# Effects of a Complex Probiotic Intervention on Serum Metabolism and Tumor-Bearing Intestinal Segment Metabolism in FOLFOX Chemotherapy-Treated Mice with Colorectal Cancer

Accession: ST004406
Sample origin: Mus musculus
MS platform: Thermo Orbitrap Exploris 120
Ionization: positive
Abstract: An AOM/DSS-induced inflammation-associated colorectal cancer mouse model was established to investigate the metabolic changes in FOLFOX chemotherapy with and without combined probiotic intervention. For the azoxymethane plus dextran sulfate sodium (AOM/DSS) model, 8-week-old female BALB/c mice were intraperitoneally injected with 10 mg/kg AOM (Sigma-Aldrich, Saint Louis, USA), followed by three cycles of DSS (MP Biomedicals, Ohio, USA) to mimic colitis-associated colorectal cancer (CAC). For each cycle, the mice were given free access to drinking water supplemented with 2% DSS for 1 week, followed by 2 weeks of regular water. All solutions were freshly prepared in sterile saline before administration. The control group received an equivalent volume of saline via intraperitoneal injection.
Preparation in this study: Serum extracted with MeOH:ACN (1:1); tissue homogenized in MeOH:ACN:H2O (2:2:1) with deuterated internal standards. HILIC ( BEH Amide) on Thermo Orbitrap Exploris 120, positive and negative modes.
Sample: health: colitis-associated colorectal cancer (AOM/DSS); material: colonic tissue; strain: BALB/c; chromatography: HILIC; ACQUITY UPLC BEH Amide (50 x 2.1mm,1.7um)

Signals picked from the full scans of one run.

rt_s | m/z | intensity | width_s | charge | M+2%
22 | 114.066 | 2.3e6 | 5 | - | -
22 | 302.207 | 2.2e6 | 5 | 1 | -
22 | 281.149 | 1.9e6 | 5 | - | -
22 | 371.183 | 1.7e6 | 3 | - | -
22 | 349.274 | 1.3e6 | 4 | - | -
22 | 136.062 | 1.3e6 | 5 | - | -
22 | 72.081 | 1.1e6 | 5 | - | -
22 | 295.165 | 9.8e5 | 4 | - | -
22 | 349.201 | 9.2e5 | 5 | - | -
22 | 231.058 | 8.3e5 | 5 | - | -
22 | 303.178 | 7.5e5 | 6 | - | -
22 | 366.227 | 7.3e5 | 5 | - | -
22 | 235.090 | 6.1e5 | 3 | - | -
22 | 168.065 | 5.8e5 | 5 | - | -
22 | 126.102 | 5.6e5 | 5 | - | -
22 | 88.050 | 5.5e5 | 4 | - | -
22 | 99.055 | 5.3e5 | 5 | - | -
22 | 118.086 | 4.8e5 | 6 | - | -
22 | 212.032 | 4.5e5 | 3 | - | -
22 | 441.336 | 4.1e5 | 5 | - | -
22 | 339.289 | 4.0e5 | 3 | - | -
22 | 193.064 | 4.0e5 | 3 | - | -
22 | 244.058 | 3.9e5 | 3 | - | -
22 | 337.273 | 3.6e5 | 3 | - | -
22 | 113.046 | 3.6e5 | 5 | - | -
22 | 330.238 | 3.6e5 | 3 | - | -
22 | 531.309 | 3.5e5 | 3 | - | -
22 | 112.050 | 3.4e5 | 3 | - | -
22 | 137.046 | 3.4e5 | 5 | - | -
22 | 319.152 | 3.4e5 | 3 | - | -
22 | 485.324 | 3.1e5 | 5 | - | -
22 | 437.374 | 2.5e5 | 3 | - | -
23 | 316.223 | 3.0e6 | 5 | 1 | -
23 | 281.196 | 2.8e6 | 5 | - | -
23 | 179.128 | 1.8e6 | 4 | - | -
23 | 324.290 | 1.6e6 | 3 | - | -
23 | 326.305 | 1.4e6 | 3 | - | -
23 | 265.064 | 1.3e6 | 3 | - | -
23 | 201.110 | 1.0e6 | 5 | - | -
23 | 298.222 | 1.0e6 | 7 | - | -
23 | 261.110 | 9.9e5 | 5 | - | -
23 | 321.242 | 9.7e5 | 4 | - | -
23 | 255.065 | 9.4e5 | 5 | - | -
23 | 179.070 | 8.9e5 | 3 | - | -
23 | 381.311 | 8.6e5 | 5 | - | -
23 | 271.084 | 8.4e5 | 2 | - | -
23 | 255.110 | 7.4e5 | 3 | - | -
23 | 140.037 | 7.2e5 | 2 | - | -
23 | 161.071 | 6.7e5 | 7 | - | -
23 | 348.290 | 6.4e5 | 3 | - | -
23 | 350.207 | 6.4e5 | 4 | - | -
23 | 515.334 | 6.0e5 | 5 | - | -
23 | 247.053 | 5.9e5 | 5 | - | -
23 | 246.069 | 5.6e5 | 5 | - | -
23 | 148.039 | 5.5e5 | 4 | - | -
23 | 190.050 | 5.5e5 | 4 | - | -
23 | 343.226 | 5.4e5 | 6 | - | -
23 | 177.066 | 5.1e5 | 6 | - | -
23 | 159.055 | 4.7e5 | 5 | - | -
23 | 146.060 | 4.4e5 | 4 | - | -
23 | 103.075 | 4.4e5 | 5 | - | -
23 | 205.061 | 4.4e5 | 7 | - | -
23 | 214.047 | 3.7e5 | 4 | - | -
23 | 471.310 | 3.3e5 | 3 | - | -
23 | 381.261 | 3.1e5 | 3 | - | -
23 | 455.316 | 2.9e5 | 6 | - | -
23 | 137.071 | 2.8e5 | 3 | - | -
23 | 397.256 | 2.7e5 | 5 | - | -
23 | 513.318 | 2.6e5 | 3 | - | -
24 | 346.233 | 3.2e6 | 3 | - | -
24 | 175.086 | 3.1e6 | 3 | - | -
24 | 235.111 | 2.8e6 | 3 | - | -
24 | 125.071 | 2.6e6 | 3 | - | -
24 | 189.148 | 2.6e6 | 3 | - | -
24 | 267.180 | 2.6e6 | 3 | - | -
24 | 325.248 | 2.5e6 | 3 | - | -
24 | 356.254 | 2.1e6 | 3 | - | -
24 | 171.138 | 1.8e6 | 3 | - | -
24 | 116.070 | 1.7e6 | 5 | - | -
24 | 212.164 | 1.6e6 | 3 | - | -
24 | 199.086 | 1.5e6 | 3 | - | -
24 | 158.060 | 1.4e6 | 4 | - | -
24 | 110.060 | 1.3e6 | 3 | - | -
24 | 308.160 | 1.3e6 | 3 | - | -
24 | 288.192 | 1.1e6 | 5 | - | -
24 | 319.227 | 1.0e6 | 3 | - | -
24 | 261.069 | 9.9e5 | 3 | - | -
24 | 215.118 | 9.9e5 | 3 | - | -
24 | 114.091 | 9.3e5 | 3 | - | -
24 | 215.139 | 7.0e5 | 3 | - | -
24 | 421.306 | 6.2e5 | 4 | - | -
24 | 174.055 | 6.0e5 | 5 | - | -
24 | 334.179 | 5.7e5 | 5 | - | -
24 | 157.076 | 5.7e5 | 5 | - | -
24 | 192.065 | 5.6e5 | 5 | - | -
24 | 129.102 | 4.6e5 | 3 | - | -
24 | 387.178 | 4.6e5 | 3 | - | -
24 | 531.367 | 4.5e5 | 4 | - | -
24 | 174.079 | 4.4e5 | 4 | - | -
24 | 403.152 | 4.3e5 | 3 | - | -
24 | 158.117 | 4.3e5 | 4 | - | -
24 | 475.342 | 4.1e5 | 8 | - | -
24 | 383.225 | 4.1e5 | 3 | - | -
24 | 301.217 | 4.1e5 | 5 | - | -
24 | 323.258 | 3.2e5 | 3 | - | -
24 | 445.233 | 3.3e6 | 3 | - | -
24 | 231.120 | 3.1e6 | 3 | - | -
24 | 303.232 | 2.6e6 | 3 | - | -
24 | 254.196 | 1.4e6 | 3 | - | -
24 | 165.112 | 1.3e6 | 3 | - | -
24 | 247.094 | 1.1e6 | 3 | - | -
24 | 204.065 | 1.1e6 | 4 | - | -
24 | 276.134 | 1.1e6 | 3 | - | -
24 | 480.314 | 9.6e5 | 3 | - | -
24 | 229.154 | 8.4e5 | 3 | - | -
24 | 162.055 | 7.8e5 | 6 | - | -
24 | 226.165 | 7.6e5 | 4 | - | -
24 | 408.195 | 7.4e5 | 3 | - | -
24 | 364.189 | 7.2e5 | 3 | - | -
24 | 305.248 | 7.0e5 | 3 | - | -
24 | 289.162 | 6.9e5 | 3 | - | -
24 | 457.331 | 6.7e5 | 5 | - | -
24 | 367.284 | 6.6e5 | 3 | - | -
24 | 339.253 | 6.6e5 | 4 | - | -
24 | 295.227 | 6.0e5 | 5 | - | -
24 | 348.192 | 5.9e5 | 3 | - | -
24 | 337.237 | 5.8e5 | 5 | - | -
24 | 455.351 | 5.1e5 | 4 | - | -
24 | 328.232 | 5.0e5 | 4 | - | -
24 | 473.363 | 3.6e5 | 3 | - | -
24 | 341.269 | 3.6e5 | 6 | - | -
25 | 332.218 | 2.5e6 | 3 | - | -
25 | 192.159 | 2.1e6 | 4 | - | -
25 | 435.287 | 1.9e6 | 2 | - | -
25 | 251.106 | 1.9e6 | 3 | - | -
25 | 150.055 | 1.9e6 | 7 | - | -
25 | 577.519 | 1.6e6 | 2 | - | -
25 | 279.232 | 1.4e6 | 3 | - | -
25 | 297.144 | 1.1e6 | 2 | - | -
25 | 771.515 | 1.1e6 | 4 | - | -
25 | 366.202 | 9.4e5 | 3 | - | -
25 | 187.094 | 8.7e5 | 5 | - | -
25 | 182.081 | 7.6e5 | 6 | - | -
25 | 304.299 | 7.1e5 | 7 | - | -
25 | 372.259 | 6.7e5 | 3 | - | -
25 | 474.328 | 4.6e5 | 4 | - | -
25 | 382.295 | 4.4e5 | 8 | - | -
25 | 351.216 | 3.9e5 | 9 | - | -
25 | 201.159 | 3.8e5 | 3 | - | -
25 | 471.347 | 3.8e5 | 5 | - | -
25 | 270.191 | 3.7e5 | 7 | - | -
25 | 547.361 | 3.4e5 | 5 | - | -
25 | 453.336 | 3.2e5 | 5 | - | -
25 | 489.357 | 3.1e5 | 7 | - | -
25 | 345.243 | 3.0e5 | 6 | - | -
26 | 273.123 | 3.1e6 | 3 | - | -
26 | 288.290 | 1.3e6 | 4 | - | -
26 | 304.186 | 1.2e6 | 9 | - | -
26 | 256.264 | 1.1e6 | 3 | - | -
26 | 416.285 | 8.2e5 | 3 | - | -
26 | 263.200 | 7.5e5 | 3 | - | -
26 | 294.145 | 7.4e5 | 4 | - | -
26 | 74.060 | 7.2e5 | 7 | - | -
26 | 185.071 | 7.1e5 | 4 | - | -
26 | 304.285 | 7.0e5 | 3 | - | -
26 | 342.248 | 5.2e5 | 5 | - | -
26 | 354.264 | 4.4e5 | 5 | - | -
26 | 359.219 | 3.8e5 | 5 | - | -
26 | 311.221 | 2.8e5 | 6 | - | -
26 | 540.447 | 2.8e5 | 9 | - | -
26 | 307.263 | 2.5e5 | 8 | - | -
26 | 496.420 | 2.4e5 | 9 | - | -
26 | 482.330 | 3.3e6 | 3 | - | -
26 | 768.552 | 1.7e6 | 4 | - | -
26 | 796.583 | 1.4e6 | 3 | 1 | -
26 | 460.311 | 1.2e6 | 3 | - | -
26 | 284.331 | 8.7e5 | 5 | - | -
26 | 780.590 | 7.3e5 | 2 | - | -
26 | 320.163 | 7.0e5 | 6 | - | -
26 | 89.071 | 5.9e5 | 3 | - | -
26 | 260.258 | 3.4e5 | 3 | - | -
26 | 526.431 | 3.0e5 | 14 | - | -
26 | 383.219 | 3.0e5 | 3 | - | -
26 | 367.211 | 2.4e5 | 4 | - | -
27 | 314.207 | 3.1e6 | 4 | 1 | -
27 | 246.243 | 3.0e6 | 3 | 1 | -
27 | 301.119 | 3.0e6 | 3 | - | -
27 | 283.129 | 2.9e6 | 3 | 1 | -
27 | 261.126 | 2.9e6 | 5 | 1 | -
27 | 212.149 | 2.0e6 | 4 | - | -
27 | 286.310 | 1.7e6 | 3 | 1 | -
27 | 439.319 | 1.2e6 | 3 | - | -
27 | 334.143 | 1.2e6 | 3 | - | -
27 | 317.093 | 1.1e6 | 2 | - | -
27 | 700.571 | 9.1e5 | 2 | - | -
27 | 504.337 | 7.3e5 | 3 | - | -
27 | 792.549 | 6.6e5 | 3 | - | -
27 | 744.553 | 6.5e5 | 5 | - | -
27 | 422.290 | 5.2e5 | 7 | - | -
27 | 361.236 | 2.9e5 | 3 | - | -
27 | 366.336 | 2.8e5 | 3 | - | -
28 | 173.078 | 2.5e6 | 4 | - | -
28 | 279.137 | 2.3e6 | 4 | 1 | -
28 | 363.082 | 2.1e6 | 3 | 1 | -
28 | 149.074 | 2.0e6 | 4 | - | -
28 | 187.144 | 2.0e6 | 4 | - | -
28 | 256.175 | 1.5e6 | 4 | - | -
28 | 124.052 | 1.4e6 | 3 | - | -
28 | 284.206 | 1.4e6 | 4 | - | -
28 | 279.097 | 1.3e6 | 2 | - | -
28 | 277.104 | 1.3e6 | 3 | - | -
28 | 260.160 | 1.2e6 | 10 | - | -
28 | 533.335 | 1.1e6 | 3 | - | -
28 | 168.123 | 1.1e6 | 3 | - | -
28 | 482.361 | 1.0e6 | 5 | 1 | -
28 | 342.336 | 8.0e5 | 5 | - | -
28 | 89.060 | 6.9e5 | 7 | - | -
28 | 218.092 | 6.5e5 | 6 | - | -
28 | 548.363 | 6.2e5 | 4 | - | -
28 | 189.052 | 5.3e5 | 3 | - | -
28 | 313.237 | 5.2e5 | 3 | - | -
28 | 80.049 | 4.2e5 | 3 | - | -
28 | 373.245 | 3.9e5 | 8 | - | -
28 | 325.216 | 3.8e5 | 7 | - | -
28 | 475.259 | 3.6e5 | 3 | - | -
28 | 133.086 | 3.5e5 | 6 | - | -
28 | 369.224 | 3.3e5 | 3 | - | -
28 | 549.375 | 2.6e5 | 5 | - | -
28 | 145.076 | 2.4e5 | 5 | - | -
28 | 318.148 | 1.1e6 | 5 | - | -
28 | 102.055 | 9.2e5 | 4 | - | -
28 | 433.269 | 7.7e5 | 5 | - | -
28 | 344.217 | 5.9e5 | 4 | - | -
28 | 326.132 | 3.1e5 | 3 | - | -
28 | 321.131 | 2.8e5 | 3 | - | -
29 | 328.321 | 2.9e6 | 4 | 1 | -
29 | 283.175 | 1.3e6 | 5 | - | -
29 | 349.208 | 1.1e6 | 5 | - | -
29 | 310.310 | 1.0e6 | 3 | - | -
29 | 304.150 | 9.1e5 | 4 | 1 | -
29 | 286.140 | 8.3e5 | 4 | - | -
29 | 375.214 | 7.6e5 | 6 | - | -
29 | 592.390 | 2.9e5 | 4 | - | -
29 | 446.295 | 2.8e5 | 3 | - | -
29 | 278.116 | 2.5e5 | 3 | - | -
30 | 290.269 | 3.0e6 | 3 | 1 | -
30 | 370.259 | 2.0e6 | 8 | 1 | -
30 | 235.128 | 1.8e6 | 4 | 1 | -
30 | 280.165 | 1.5e6 | 3 | - | -
30 | 218.211 | 1.4e6 | 3 | - | -
30 | 130.086 | 1.1e6 | 4 | - | -
30 | 290.171 | 1.0e6 | 5 | - | -
30 | 257.089 | 9.9e5 | 3 | - | -
30 | 456.345 | 8.6e5 | 5 | 1 | -
30 | 352.248 | 8.0e5 | 5 | - | -
30 | 513.317 | 7.9e5 | 4 | 1 | -
30 | 246.152 | 7.2e5 | 4 | - | -
30 | 273.063 | 6.2e5 | 3 | - | -
30 | 321.169 | 5.9e5 | 4 | - | -
30 | 250.956 | 5.7e5 | 5 | - | -
30 | 391.188 | 5.7e5 | 6 | - | -
30 | 149.071 | 4.9e5 | 12 | - | -
30 | 155.081 | 4.5e5 | 4 | - | -
30 | 214.155 | 4.5e5 | 3 | - | -
30 | 140.118 | 4.1e5 | 8 | - | -
30 | 323.070 | 3.5e5 | 3 | - | -
30 | 128.143 | 3.5e5 | 10 | - | -
30 | 217.118 | 2.9e5 | 5 | - | -
30 | 462.950 | 2.9e5 | 3 | - | -
30 | 365.158 | 2.8e5 | 3 | - | -
30 | 196.144 | 2.8e5 | 3 | - | -
30 | 156.102 | 2.8e5 | 4 | - | -
30 | 636.416 | 2.7e5 | 3 | - | -
30 | 184.108 | 2.7e5 | 3 | - | -
30 | 256.166 | 2.4e5 | 3 | - | -
30 | 113.071 | 2.4e5 | 11 | - | -
30 | 206.138 | 2.3e5 | 3 | - | -
30 | 274.176 | 2.8e6 | 5 | 1 | -
30 | 344.228 | 2.7e6 | 5 | 1 | -
30 | 335.221 | 1.1e6 | 7 | 1 | -
30 | 173.128 | 1.1e6 | 5 | - | -
30 | 380.279 | 1.1e6 | 5 | 1 | -
30 | 317.211 | 1.0e6 | 7 | 1 | -
30 | 184.133 | 7.5e5 | 13 | - | -
30 | 110.071 | 7.2e5 | 8 | - | -
30 | 129.066 | 7.1e5 | 6 | - | -
30 | 353.232 | 6.5e5 | 8 | - | -
30 | 327.201 | 6.0e5 | 5 | - | -
30 | 229.154 | 5.6e5 | 5 | - | -
30 | 581.239 | 4.0e5 | 7 | - | -
30 | 386.272 | 3.5e5 | 5 | - | -
30 | 211.108 | 3.5e5 | 5 | - | -
30 | 178.971 | 3.0e5 | 3 | - | -
30 | 337.085 | 3.0e5 | 4 | - | -
30 | 299.201 | 2.9e5 | 7 | - | -
30 | 490.322 | 2.8e5 | 5 | - | -
30 | 99.055 | 2.8e5 | 7 | - | -
30 | 359.229 | 2.6e5 | 5 | - | -
30 | 400.307 | 2.6e5 | 6 | - | -
30 | 224.092 | 2.5e5 | 3 | - | -
30 | 257.149 | 2.5e5 | 3 | - | -
31 | 205.118 | 2.8e6 | 9 | 1 | 6
31 | 86.060 | 1.8e6 | 4 | - | -
31 | 298.274 | 1.6e6 | 4 | 1 | -
31 | 280.263 | 8.9e5 | 4 | - | -
31 | 368.181 | 4.6e5 | 5 | - | -
31 | 320.269 | 4.5e5 | 5 | - | -
31 | 334.197 | 3.7e5 | 4 | - | -
31 | 310.274 | 3.3e5 | 4 | - | -
31 | 130.159 | 3.1e5 | 14 | - | -
31 | 120.102 | 3.1e5 | 17 | - | -
31 | 104.992 | 2.9e5 | 9 | - | -
31 | 371.228 | 2.6e5 | 4 | - | -
32 | 388.254 | 3.2e6 | 5 | 1 | -
32 | 470.384 | 5.7e5 | 5 | 1 | -
32 | 296.135 | 2.7e5 | 3 | - | -
32 | 409.183 | 2.7e5 | 5 | - | -
32 | 398.290 | 3.0e6 | 7 | 1 | -
32 | 426.321 | 1.0e6 | 3 | - | -
32 | 246.144 | 5.7e5 | 5 | - | -
32 | 292.132 | 5.5e5 | 5 | - | -
32 | 360.256 | 4.8e5 | 7 | - | -
32 | 286.176 | 4.7e5 | 6 | - | -
32 | 276.155 | 4.6e5 | 4 | - | -
32 | 333.144 | 4.1e5 | 4 | - | -
32 | 310.140 | 4.1e5 | 3 | - | -
32 | 70.029 | 4.0e5 | 5 | - | -
32 | 281.106 | 4.0e5 | 3 | - | -
32 | 183.061 | 2.8e5 | 8 | - | -
32 | 550.341 | 2.7e5 | 4 | - | -
32 | 578.374 | 2.4e5 | 3 | - | -
32 | 219.174 | 2.4e5 | 7 | - | -
33 | 432.280 | 2.9e6 | 4 | 1 | -
33 | 201.123 | 2.6e6 | 3 | - | -
33 | 145.097 | 1.6e6 | 3 | - | -
33 | 260.124 | 1.6e6 | 3 | - | -
33 | 90.066 | 1.4e6 | 5 | - | -
33 | 811.667 | 1.3e6 | 8 | - | -
33 | 182.129 | 1.3e6 | 3 | - | -
33 | 165.051 | 1.3e6 | 11 | - | -
33 | 330.202 | 1.2e6 | 5 | - | -
33 | 813.682 | 1.0e6 | 9 | 1 | -
33 | 181.028 | 6.8e5 | 11 | - | -
33 | 115.050 | 4.5e5 | 3 | - | -
33 | 386.217 | 4.0e5 | 3 | - | -
33 | 175.144 | 4.0e5 | 3 | - | -
33 | 242.284 | 3.2e5 | 3 | - | -
33 | 785.650 | 2.6e5 | 5 | - | -
33 | 410.253 | 2.4e5 | 3 | - | -
33 | 731.608 | 2.3e5 | 4 | - | -
34 | 90.178 | 2.4e6 | 3 | - | -
34 | 814.571 | 2.3e6 | 3 | 1 | -
34 | 884.614 | 2.3e6 | 3 | 1 | -
34 | 298.096 | 2.3e6 | 3 | - | -
34 | 476.306 | 2.1e6 | 4 | 1 | -
34 | 848.653 | 2.0e6 | 3 | - | -
34 | 86.952 | 1.8e6 | 3 | - | -
34 | 890.660 | 1.8e6 | 3 | - | -
34 | 840.587 | 1.6e6 | 3 | 1 | -
34 | 846.638 | 1.3e6 | 3 | - | -
34 | 844.620 | 1.3e6 | 3 | - | -
34 | 910.631 | 1.2e6 | 3 | - | -
34 | 842.604 | 1.1e6 | 3 | - | -
34 | 892.677 | 1.0e6 | 3 | - | -
34 | 914.660 | 9.8e5 | 3 | - | -
34 | 876.684 | 7.9e5 | 3 | - | -
34 | 231.134 | 7.4e5 | 3 | - | -
34 | 214.253 | 5.9e5 | 3 | - | -
34 | 88.076 | 5.5e5 | 8 | - | -
34 | 704.579 | 4.6e5 | 5 | - | -
34 | 87.055 | 4.5e5 | 3 | - | -
34 | 705.589 | 4.4e5 | 3 | - | -
34 | 332.163 | 3.3e5 | 5 | - | -
34 | 622.402 | 2.6e5 | 3 | - | -
34 | 729.593 | 2.6e5 | 3 | - | -
34 | 88.290 | 2.7e6 | 3 | - | -
34 | 866.661 | 2.6e6 | 3 | 1 | 21
34 | 221.113 | 1.9e6 | 4 | - | -
34 | 788.557 | 1.8e6 | 3 | 1 | -
34 | 85.287 | 1.6e6 | 3 | - | -
34 | 87.064 | 1.5e6 | 3 | - | -
34 | 850.668 | 1.5e6 | 3 | 1 | -
34 | 87.842 | 1.4e6 | 3 | - | -
34 | 88.066 | 1.4e6 | 3 | - | -
34 | 520.332 | 1.2e6 | 5 | - | -
34 | 800.555 | 1.1e6 | 4 | 1 | -
34 | 804.590 | 1.1e6 | 3 | - | -
34 | 872.554 | 1.1e6 | 3 | 1 | -
34 | 90.957 | 1.0e6 | 3 | - | -
34 | 802.573 | 8.7e5 | 3 | 1 | -
34 | 88.178 | 6.8e5 | 3 | - | -
34 | 87.954 | 6.5e5 | 3 | - | -
34 | 92.286 | 4.9e5 | 4 | - | -
34 | 86.172 | 3.5e5 | 3 | - | -
34 | 453.209 | 3.0e5 | 3 | - | -
35 | 89.955 | 2.2e6 | 4 | - | -
35 | 92.845 | 2.0e6 | 3 | - | -
35 | 90.290 | 1.9e6 | 3 | - | -
35 | 764.558 | 1.7e6 | 4 | 1 | -
35 | 846.538 | 1.6e6 | 4 | 1 | -
